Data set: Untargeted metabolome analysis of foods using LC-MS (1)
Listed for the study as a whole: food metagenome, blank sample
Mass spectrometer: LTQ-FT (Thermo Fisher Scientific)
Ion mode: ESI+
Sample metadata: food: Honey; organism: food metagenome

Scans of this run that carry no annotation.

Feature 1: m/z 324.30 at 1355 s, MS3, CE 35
strong (>30%): 276.188 278.195 306.260
medium (5-30%): 154.374 165.126 179.995 246.265 296.197

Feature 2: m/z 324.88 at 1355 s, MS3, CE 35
strong (>30%): 162.694 254.435
medium (5-30%): 108.900 144.917 258.965 271.069 287.986 289.101

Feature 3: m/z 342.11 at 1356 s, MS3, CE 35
strong (>30%): 162.841 256.131 268.142 293.787 324.912
medium (5-30%): 180.017 206.148 218.170 250.277 306.216

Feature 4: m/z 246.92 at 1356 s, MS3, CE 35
strong (>30%): 201.061 205.134 219.082 229.191
medium (5-30%): 77.134 142.995 198.744 202.927 211.170
weak (<5%): 182.973

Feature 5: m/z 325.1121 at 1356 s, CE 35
strong (>30%): 288.804
medium (5-30%): 144.861 162.958 253.043 258.757 270.966 307.107
weak (<5%): 126.949 268.272

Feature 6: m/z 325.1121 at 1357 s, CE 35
strong (>30%): 290.007
medium (5-30%): 163.895 236.052 254.074 259.027 259.857 269.147 272.161 289.302 308.002

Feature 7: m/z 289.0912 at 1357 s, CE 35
strong (>30%): 126.973 252.991 271.055
medium (5-30%): 145.008 162.952 211.087 228.984 241.102 243.125 280.059

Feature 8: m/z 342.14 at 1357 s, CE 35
strong (>30%): 288.881 324.250 325.115
medium (5-30%): 144.846 162.955 271.097 307.055
weak (<5%): 127.038 258.916

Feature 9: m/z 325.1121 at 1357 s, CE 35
strong (>30%): 290.947 309.238
medium (5-30%): 162.867 164.968 254.974 260.840 270.206 273.055 288.787 290.270

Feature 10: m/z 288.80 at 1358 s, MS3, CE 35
strong (>30%): 126.910 162.950 165.125 211.060 229.282 252.948 271.059
medium (5-30%): 161.239 216.021 259.093

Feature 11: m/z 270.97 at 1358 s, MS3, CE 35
strong (>30%): 234.903 241.103 253.021
medium (5-30%): 96.981 99.113 126.868 144.874 181.189 192.933 211.133

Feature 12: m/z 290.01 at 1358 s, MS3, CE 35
strong (>30%): 127.140 191.686 226.067 241.552 244.447 254.066
medium (5-30%): 247.051 272.013

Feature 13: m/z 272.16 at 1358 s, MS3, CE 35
strong (>30%): 212.240 242.188 253.996
medium (5-30%): 96.873 127.971 140.024 152.093 161.028 167.832 205.294

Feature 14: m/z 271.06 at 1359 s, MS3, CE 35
strong (>30%): 253.021
medium (5-30%): 127.047 181.135 189.016 192.970 205.117 210.951 225.270 234.959 241.192

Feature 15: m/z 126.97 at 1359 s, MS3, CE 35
strong (>30%): 80.845 98.970 108.997
medium (5-30%): 70.951

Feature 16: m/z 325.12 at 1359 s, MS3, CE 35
strong (>30%): 288.816
medium (5-30%): 162.968 222.349 223.213 252.923 271.302 306.048 307.188
weak (<5%): 260.859 270.598

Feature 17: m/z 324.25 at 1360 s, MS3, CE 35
strong (>30%): 162.361 240.334 249.879 276.276 278.253 294.223 306.340
medium (5-30%): 208.133 245.850 262.271

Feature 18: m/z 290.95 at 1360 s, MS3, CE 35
strong (>30%): 219.081 228.167 245.291 273.229
medium (5-30%): 126.997 195.941 260.289

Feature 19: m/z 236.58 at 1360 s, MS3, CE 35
strong (>30%): 154.911 181.917 191.553 207.115 228.052
medium (5-30%): 165.094 218.992

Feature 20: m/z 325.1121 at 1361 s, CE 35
strong (>30%): 288.902
medium (5-30%): 144.990 162.813 253.005 258.281 259.015 271.079 288.274 307.046
weak (<5%): 268.188

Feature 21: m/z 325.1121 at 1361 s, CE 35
strong (>30%): 269.158 289.856
medium (5-30%): 163.949 236.078 259.728 268.148 270.283 272.022 308.212
weak (<5%): 282.138

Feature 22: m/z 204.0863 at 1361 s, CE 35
strong (>30%): 113.910 167.944 186.055
medium (5-30%): 95.948 125.922 138.009 143.955 150.033 155.997
weak (<5%): 144.996

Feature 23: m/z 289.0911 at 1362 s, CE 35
strong (>30%): 126.999 252.982 270.999
medium (5-30%): 144.973 162.851 198.990 222.969 225.077 243.052 280.105

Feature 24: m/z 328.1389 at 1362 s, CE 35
strong (>30%): 310.145
medium (5-30%): 292.054

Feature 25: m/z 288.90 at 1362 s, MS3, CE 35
strong (>30%): 127.075 253.077 271.084
medium (5-30%): 147.054 162.892 211.107 225.021 229.309 240.876 243.039

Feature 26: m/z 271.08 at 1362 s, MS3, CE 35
strong (>30%): 241.171 253.024
medium (5-30%): 127.123 144.968 164.854 166.992 181.188 207.086 211.119 243.176

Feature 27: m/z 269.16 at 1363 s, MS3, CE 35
strong (>30%): 212.225 213.130
medium (5-30%): 253.045

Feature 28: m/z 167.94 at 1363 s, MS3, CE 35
strong (>30%): 109.986 125.924 150.027
medium (5-30%): 121.909 127.002 137.981

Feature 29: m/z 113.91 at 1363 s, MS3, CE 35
strong (>30%): 95.973

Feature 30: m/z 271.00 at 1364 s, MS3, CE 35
strong (>30%): 207.468 253.114
medium (5-30%): 126.962 153.051 169.136 189.031 209.176 224.912 243.319 262.193

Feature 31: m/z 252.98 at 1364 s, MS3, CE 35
strong (>30%): 117.090 164.910 193.054 223.345 235.140
medium (5-30%): 149.208 167.256 191.249 205.157 217.424

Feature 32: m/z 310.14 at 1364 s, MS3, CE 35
strong (>30%): 292.237
medium (5-30%): 120.032 166.075 177.982 264.170 282.055

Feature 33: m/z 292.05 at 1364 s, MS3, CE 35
strong (>30%): 120.064 274.177
medium (5-30%): 166.062 192.151 228.137 264.137
weak (<5%): 246.126

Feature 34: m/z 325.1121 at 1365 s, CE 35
strong (>30%): 288.809
medium (5-30%): 162.913 253.078 258.987 270.968 307.042
weak (<5%): 144.913

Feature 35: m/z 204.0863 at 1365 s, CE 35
strong (>30%): 113.977 167.992 186.023
medium (5-30%): 95.904 125.935 137.973 143.987 149.983 156.032
weak (<5%): 144.965

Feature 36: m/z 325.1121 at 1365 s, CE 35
strong (>30%): 269.189 289.885 308.093
medium (5-30%): 236.147 254.080 268.119 270.138 271.980 282.063 289.166

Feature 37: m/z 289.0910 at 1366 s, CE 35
strong (>30%): 253.089 271.084
medium (5-30%): 126.952 144.909 199.909 210.953 223.018 240.997 243.146 279.929

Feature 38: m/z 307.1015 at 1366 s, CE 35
strong (>30%): 289.060
medium (5-30%): 126.943 145.024 162.906 216.923 241.140 252.963 261.002 270.950 279.015

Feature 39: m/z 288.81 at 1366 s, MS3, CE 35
strong (>30%): 253.056 271.075
medium (5-30%): 164.997 181.173 188.716 210.754 223.189 235.062 241.219 259.233

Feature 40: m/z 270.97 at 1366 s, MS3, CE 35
strong (>30%): 235.086 241.154 252.937
medium (5-30%): 96.944 137.146 151.250 153.098 193.133 206.807 211.193

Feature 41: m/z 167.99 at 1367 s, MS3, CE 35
strong (>30%): 109.895 125.965 150.048
medium (5-30%): 96.394 127.021 137.930
weak (<5%): 124.015 140.149

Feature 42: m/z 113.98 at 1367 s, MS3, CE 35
strong (>30%): 95.874

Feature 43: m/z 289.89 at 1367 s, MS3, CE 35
strong (>30%): 97.091 128.183 173.036 193.930 208.297 223.984 244.264 245.591 254.017 271.995

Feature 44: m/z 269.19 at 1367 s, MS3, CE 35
strong (>30%): 212.260 213.185
medium (5-30%): 252.950

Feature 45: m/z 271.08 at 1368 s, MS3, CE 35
strong (>30%): 253.104
medium (5-30%): 147.023 162.828 183.176 192.831 199.088 211.039 217.094 239.074 243.178

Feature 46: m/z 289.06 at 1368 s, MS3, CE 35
strong (>30%): 211.272 261.121 270.964
medium (5-30%): 125.834 126.969 144.885 217.013 235.126 243.198 253.049

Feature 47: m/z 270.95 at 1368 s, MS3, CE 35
strong (>30%): 178.998 197.015 241.315 253.087
medium (5-30%): 80.453 82.944 160.891 163.071 181.157 206.741

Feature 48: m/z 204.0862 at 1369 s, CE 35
strong (>30%): 113.918 167.927 185.958
medium (5-30%): 95.919 125.967 137.911 143.898 145.006 150.038 156.010

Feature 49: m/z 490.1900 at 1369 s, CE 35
strong (>30%): 472.170
medium (5-30%): 310.198

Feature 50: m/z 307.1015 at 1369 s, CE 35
strong (>30%): 271.006 289.001
medium (5-30%): 127.002 145.016 162.886 203.123 240.947 242.944 253.080 261.019

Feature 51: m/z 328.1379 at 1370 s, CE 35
strong (>30%): 310.144
medium (5-30%): 292.051

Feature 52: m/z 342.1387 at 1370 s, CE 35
strong (>30%): 258.993 289.028 307.098 325.072 325.966
medium (5-30%): 199.032 228.880 253.088 270.997 290.009

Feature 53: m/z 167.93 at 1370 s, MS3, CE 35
strong (>30%): 109.971 126.007 150.063
medium (5-30%): 107.898 121.970 126.818 138.014

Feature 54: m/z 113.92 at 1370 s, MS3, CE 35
strong (>30%): 95.954

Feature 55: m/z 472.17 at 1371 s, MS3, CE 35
strong (>30%): 310.169
medium (5-30%): 292.217 454.238
weak (<5%): 166.040

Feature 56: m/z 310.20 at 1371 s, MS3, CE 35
strong (>30%): 282.188 292.156
medium (5-30%): 119.978 166.005 177.992 264.129

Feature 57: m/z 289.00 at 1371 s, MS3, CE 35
strong (>30%): 270.943
medium (5-30%): 144.760 173.230 199.039 225.025 229.159 261.044
weak (<5%): 204.079 247.058

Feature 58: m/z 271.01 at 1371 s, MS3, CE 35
strong (>30%): 155.145 175.007 186.797 207.031 241.066 252.896
medium (5-30%): 110.944 145.076 157.035 193.021

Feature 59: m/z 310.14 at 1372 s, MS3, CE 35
strong (>30%): 292.172
medium (5-30%): 119.970 166.011 178.000 264.194 282.104

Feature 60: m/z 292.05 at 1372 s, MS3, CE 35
strong (>30%): 119.936 274.117
medium (5-30%): 166.100 192.143 228.140 246.080 256.137 264.052
weak (<5%): 126.911

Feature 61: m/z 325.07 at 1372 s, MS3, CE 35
strong (>30%): 228.954 307.177
medium (5-30%): 163.048 167.198 211.033 218.977 237.133 270.962 282.200 297.195

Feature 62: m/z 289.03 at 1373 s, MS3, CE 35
strong (>30%): 271.228
medium (5-30%): 110.974 135.160 157.102 180.840 235.125 242.894

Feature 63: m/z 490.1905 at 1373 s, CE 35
strong (>30%): 472.237
medium (5-30%): 310.235

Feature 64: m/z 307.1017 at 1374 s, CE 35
strong (>30%): 144.939 271.049 289.187
medium (5-30%): 126.951 162.891 225.036 229.000 241.041 253.058 258.853

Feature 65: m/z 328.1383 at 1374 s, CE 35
strong (>30%): 310.120
medium (5-30%): 292.069

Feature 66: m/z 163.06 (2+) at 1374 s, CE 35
strong (>30%): 116.943 144.861
medium (5-30%): 114.945 126.959 134.871

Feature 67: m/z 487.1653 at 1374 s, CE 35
strong (>30%): 324.241 325.076 468.274 469.171
medium (5-30%): 306.161 307.070 342.116 396.148 397.229 426.256

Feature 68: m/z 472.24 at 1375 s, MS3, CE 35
strong (>30%): 310.240
medium (5-30%): 292.159 454.206

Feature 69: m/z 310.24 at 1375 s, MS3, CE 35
strong (>30%): 292.166
medium (5-30%): 119.782 166.104 178.136 246.225 264.250 282.185
weak (<5%): 232.396

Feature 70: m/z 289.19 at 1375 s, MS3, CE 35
strong (>30%): 253.052 271.082
medium (5-30%): 123.103 126.944 188.974 198.977 211.041 243.102 246.923 260.869

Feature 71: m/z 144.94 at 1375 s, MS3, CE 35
strong (>30%): 126.981
medium (5-30%): 71.264 96.820
weak (<5%): 68.776

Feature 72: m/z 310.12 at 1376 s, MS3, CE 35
strong (>30%): 292.137
medium (5-30%): 120.039 166.043 178.065 264.180 282.120

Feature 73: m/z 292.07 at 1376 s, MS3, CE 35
strong (>30%): 120.047 274.156
medium (5-30%): 166.092 192.109 264.086
weak (<5%): 208.234 228.275 246.258

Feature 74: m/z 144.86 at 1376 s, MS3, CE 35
strong (>30%): 84.835 126.783
medium (5-30%): 86.868 99.020 115.040

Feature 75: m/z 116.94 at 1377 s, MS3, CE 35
strong (>30%): 98.911
medium (5-30%): 69.052 70.772

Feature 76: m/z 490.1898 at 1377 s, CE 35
strong (>30%): 472.210
medium (5-30%): 310.103

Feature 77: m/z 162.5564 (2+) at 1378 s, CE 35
strong (>30%): 116.885 144.926
medium (5-30%): 106.963 114.895 126.873 134.924
weak (<5%): 84.864

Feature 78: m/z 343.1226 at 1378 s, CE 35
strong (>30%): 253.064 288.951 324.319 325.152
medium (5-30%): 216.933 258.918 271.093 289.913 307.021 326.069

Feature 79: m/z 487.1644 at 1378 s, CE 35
strong (>30%): 306.228 325.167 396.231 426.341 468.238 469.160
medium (5-30%): 378.438 450.353 451.271 477.834

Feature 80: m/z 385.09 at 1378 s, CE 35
strong (>30%): 277.051 294.926 324.989 349.105 367.156
medium (5-30%): 258.999 265.024 307.097 337.247
weak (<5%): 331.022

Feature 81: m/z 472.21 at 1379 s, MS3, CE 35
strong (>30%): 310.203
medium (5-30%): 292.155 454.235

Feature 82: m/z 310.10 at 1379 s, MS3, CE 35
strong (>30%): 292.195
medium (5-30%): 120.104 166.076 264.244 282.178
weak (<5%): 178.130

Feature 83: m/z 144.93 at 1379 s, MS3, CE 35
strong (>30%): 127.046
medium (5-30%): 70.897 84.984 86.951 98.945 103.174 114.850 126.419

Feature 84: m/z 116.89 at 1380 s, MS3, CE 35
strong (>30%): 68.975 70.891 98.941

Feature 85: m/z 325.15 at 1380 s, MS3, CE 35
strong (>30%): 211.055 252.995 259.066 270.905 307.218
medium (5-30%): 144.807 162.807 205.160

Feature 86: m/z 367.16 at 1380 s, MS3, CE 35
strong (>30%): 277.050 336.896 349.050
medium (5-30%): 285.148 288.960 300.885 307.132 331.199 357.840 358.473

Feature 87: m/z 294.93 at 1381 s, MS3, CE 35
strong (>30%): 277.164
medium (5-30%): 186.860 192.058 264.912 285.743

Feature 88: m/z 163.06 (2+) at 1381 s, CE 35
strong (>30%): 116.945 144.873
medium (5-30%): 114.851 126.945 134.894
weak (<5%): 96.902 98.882 106.936

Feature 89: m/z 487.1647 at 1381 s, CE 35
strong (>30%): 324.253 325.119 469.262
medium (5-30%): 162.894 289.201 306.222 396.382 451.157 468.293 478.321

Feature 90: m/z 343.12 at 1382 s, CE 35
strong (>30%): 288.997 307.032 324.964
medium (5-30%): 217.063 228.026 252.992 258.955 270.993 289.929 326.042

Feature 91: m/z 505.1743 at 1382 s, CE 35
strong (>30%): 325.133 469.258 486.441 487.361
medium (5-30%): 301.331 343.253 385.297 422.095 483.957 495.264

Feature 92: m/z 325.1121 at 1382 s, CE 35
strong (>30%): 291.120 309.109
medium (5-30%): 144.998 163.037 164.937 251.000 254.887 260.831 273.083 288.905

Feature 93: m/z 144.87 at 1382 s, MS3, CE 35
strong (>30%): 98.984 126.983
medium (5-30%): 70.891 84.797 86.847 100.943

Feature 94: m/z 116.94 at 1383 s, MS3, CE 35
strong (>30%): 98.934
medium (5-30%): 69.006 70.704

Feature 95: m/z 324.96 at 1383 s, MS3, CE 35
strong (>30%): 198.174 223.036 253.294 271.304 289.388 307.071
medium (5-30%): 228.576 295.237

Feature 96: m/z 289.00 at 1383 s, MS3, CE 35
strong (>30%): 108.895 163.107 167.086 169.147 171.777 199.267 243.124 253.052 270.928
medium (5-30%): 127.067

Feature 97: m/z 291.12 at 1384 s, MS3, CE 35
strong (>30%): 243.162 273.244
medium (5-30%): 184.446 216.172 254.844

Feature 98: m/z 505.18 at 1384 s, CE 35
strong (>30%): 486.281 487.200
medium (5-30%): 325.160 343.224 388.228 421.385 468.729 477.449 485.451 495.998

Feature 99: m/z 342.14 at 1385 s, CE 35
strong (>30%): 288.875 324.335 324.991
medium (5-30%): 144.838 162.898 180.030 258.813 271.126 307.043
weak (<5%): 287.822

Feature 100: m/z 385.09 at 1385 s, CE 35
strong (>30%): 276.961 294.901 325.026 349.012 367.015
medium (5-30%): 258.933 264.999 307.065 337.068
weak (<5%): 375.833

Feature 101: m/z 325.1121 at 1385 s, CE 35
strong (>30%): 291.066 308.984
medium (5-30%): 144.892 164.900 251.071 254.982 260.169 260.883 273.012 288.836

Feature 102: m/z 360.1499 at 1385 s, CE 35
strong (>30%): 325.098 342.049
medium (5-30%): 288.870 332.244
weak (<5%): 342.923

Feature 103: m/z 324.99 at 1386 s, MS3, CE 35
strong (>30%): 270.873 288.996
medium (5-30%): 126.886 163.063 205.111 216.881 225.223 252.767 258.824 288.295

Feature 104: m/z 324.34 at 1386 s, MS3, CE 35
strong (>30%): 276.189 306.318
medium (5-30%): 208.031 214.259 224.108 231.759 234.678 254.052 278.096 280.143

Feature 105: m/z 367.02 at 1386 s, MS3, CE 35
strong (>30%): 349.052
medium (5-30%): 276.936 307.088 318.896 330.990 336.985
weak (<5%): 223.221 289.031

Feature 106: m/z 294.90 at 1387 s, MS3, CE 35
strong (>30%): 265.099 276.953
medium (5-30%): 214.136

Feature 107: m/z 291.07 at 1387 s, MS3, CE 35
strong (>30%): 217.119 229.149 243.439 255.202 263.270 273.129
medium (5-30%): 245.208

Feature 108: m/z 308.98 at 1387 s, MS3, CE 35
strong (>30%): 291.194
medium (5-30%): 96.634 165.133 225.861 235.153 251.007 265.154 281.363 292.267
weak (<5%): 279.420

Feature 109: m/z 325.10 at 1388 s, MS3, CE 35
strong (>30%): 144.989 270.970
medium (5-30%): 163.010 252.539 289.013 296.499

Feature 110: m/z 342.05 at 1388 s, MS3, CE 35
strong (>30%): 144.852 162.969 242.040 266.210 289.028 306.012 306.924 324.272 324.944
medium (5-30%): 161.739

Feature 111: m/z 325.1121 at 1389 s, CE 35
strong (>30%): 270.949 289.068
medium (5-30%): 144.936 162.809 253.015 258.853 268.163 307.062
weak (<5%): 127.009 269.240

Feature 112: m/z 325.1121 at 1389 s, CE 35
strong (>30%): 289.830
medium (5-30%): 254.005 259.940 269.140 272.023 288.725 308.043
weak (<5%): 162.959

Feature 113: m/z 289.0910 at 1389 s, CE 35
strong (>30%): 127.011 271.063
medium (5-30%): 144.955 162.891 198.967 211.040 223.199 225.207 243.083 253.046

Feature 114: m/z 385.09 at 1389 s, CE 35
strong (>30%): 277.020 294.847 325.060 348.966 367.137
medium (5-30%): 259.077 306.979 331.057 337.125
weak (<5%): 375.858

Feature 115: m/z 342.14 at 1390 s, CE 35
strong (>30%): 324.273 325.150
medium (5-30%): 232.218 252.112 288.842 294.223 296.193 306.189 307.311
weak (<5%): 162.895

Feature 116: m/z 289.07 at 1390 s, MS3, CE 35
strong (>30%): 207.078 253.127 270.862
medium (5-30%): 176.881 222.907 225.117 243.230 259.269 260.727 271.477

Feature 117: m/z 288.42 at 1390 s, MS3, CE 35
strong (>30%): 189.072 199.057 246.045
medium (5-30%): 228.211 243.058

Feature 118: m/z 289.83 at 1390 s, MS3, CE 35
strong (>30%): 180.064 181.740 244.221 254.192 272.149
medium (5-30%): 126.094 128.006 144.562
